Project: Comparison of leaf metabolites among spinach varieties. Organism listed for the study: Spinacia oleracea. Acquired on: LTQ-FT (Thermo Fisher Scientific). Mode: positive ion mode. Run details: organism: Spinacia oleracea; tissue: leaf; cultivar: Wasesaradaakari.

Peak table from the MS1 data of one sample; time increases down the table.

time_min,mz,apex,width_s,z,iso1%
11.54,753.064,1.2e4,46,-,-
11.60,393.033,9.6e3,18,-,-
11.60,300.056,8.6e3,15,-,-
11.60,324.206,8.3e3,22,-,-
11.63,540.946,2.0e4,22,-,-
11.63,381.035,9.9e3,28,-,-
11.63,195.087,7.8e3,20,-,-
11.63,553.260,6.7e3,28,-,-
11.66,132.102,1.1e4,18,-,-
11.66,316.033,1.1e4,18,-,-
11.66,199.191,9.9e3,8,-,-
11.66,1120.724,8.8e3,8,-,-
11.69,377.041,2.8e4,53,-,-
11.69,612.207,2.2e4,35,-,-
11.83,755.062,8.2e3,25,-,-
11.86,609.259,1.3e4,72,-,-
11.88,380.300,3.9e4,16,-,-
11.88,199.191,2.2e4,11,-,-
11.88,338.253,1.9e4,13,-,-
11.88,522.378,1.4e4,20,-,-
11.91,249.206,1.3e4,30,-,-
11.91,811.398,9.4e3,15,-,-
11.91,304.640,9.0e3,25,-,-
11.96,188.019,9.6e3,22,-,-
11.99,182.080,3.0e4,9,-,-
12.05,143.118,1.1e4,25,-,-
12.07,223.106,4.2e4,7,-,-
12.07,199.191,1.9e4,10,-,-
12.07,316.034,1.7e4,12,-,-
12.07,393.033,1.5e4,9,-,-
12.10,377.041,3.2e4,30,-,-
12.10,249.206,1.5e4,12,-,-
12.10,376.042,1.4e4,15,-,-
12.10,1102.695,1.3e4,54,-,-
12.10,1139.648,7.1e3,10,-,-
12.13,380.032,4.0e4,20,1,29
12.13,266.232,2.2e4,13,-,-
12.18,612.207,2.1e4,18,-,-
12.21,728.184,3.6e4,17,-,-
12.26,810.898,1.3e4,23,-,-
12.29,522.378,2.9e4,13,-,-
12.32,380.300,4.2e4,13,-,-
12.32,132.101,2.7e4,12,-,-
12.32,1495.729,2.4e4,27,-,-
12.35,173.130,1.6e4,13,-,-
12.52,612.207,1.4e4,20,-,-
12.52,294.263,1.1e4,12,-,-
12.52,610.210,1.1e4,34,-,-
12.55,224.185,1.1e4,9,-,-
12.55,1139.647,1.1e4,10,-,-
12.58,198.185,8.4e3,14,-,-
12.58,607.264,7.0e3,26,-,-
12.58,378.042,3.4e3,10,-,-
12.63,540.946,2.8e4,35,-,-
12.67,198.185,1.2e4,23,-,-
12.67,224.185,1.2e4,29,-,-
12.67,207.159,7.3e3,19,-,-
12.70,538.127,1.8e4,19,-,-
12.70,209.128,9.3e3,13,-,-
12.70,551.350,5.8e3,16,-,-
12.70,810.446,4.9e3,23,-,-
12.73,236.184,1.6e4,23,-,-
12.73,416.118,1.4e4,11,-,-
12.76,173.128,2.6e4,10,-,-
12.76,249.206,1.6e4,32,-,-
12.76,382.029,5.7e3,23,-,-
12.76,189.018,4.4e3,21,-,-
12.79,812.416,6.1e3,24,-,-
12.79,168.101,5.3e3,21,-,-
12.82,188.019,7.1e3,12,-,-
12.87,377.041,2.8e4,24,-,-
12.87,469.353,1.9e4,32,1,50
12.87,168.102,1.2e4,18,-,-
12.87,324.207,8.9e3,33,-,-
12.87,811.400,8.0e3,16,-,-
12.87,541.279,7.5e3,20,-,-
12.87,142.097,6.1e3,12,-,-
12.90,173.128,2.1e4,10,-,-
12.90,391.284,1.6e4,38,-,-
12.90,430.191,5.1e3,12,-,-
12.93,266.232,3.6e4,32,-,-
12.93,540.611,3.1e4,34,-,-
12.93,209.128,1.5e4,27,-,-
12.99,394.170,1.2e4,15,-,-
13.02,394.322,1.1e4,36,-,-
13.05,538.126,3.2e4,8,-,-
13.05,650.442,1.6e4,10,-,-
13.05,818.911,1.1e4,22,-,-
13.05,609.300,5.8e3,26,-,-
13.16,236.184,1.6e4,12,-,-
13.19,198.185,1.0e4,12,-,-
13.22,469.353,1.7e4,17,-,-
13.22,294.263,1.2e4,56,-,-
13.22,731.296,1.2e4,31,3,98
13.22,470.356,8.8e3,44,-,-
13.22,810.933,7.4e3,75,2,52
13.25,266.232,3.7e4,15,-,-
13.25,224.185,1.2e4,34,-,-
13.25,731.129,8.1e3,15,3,203
13.25,142.097,7.8e3,15,-,-
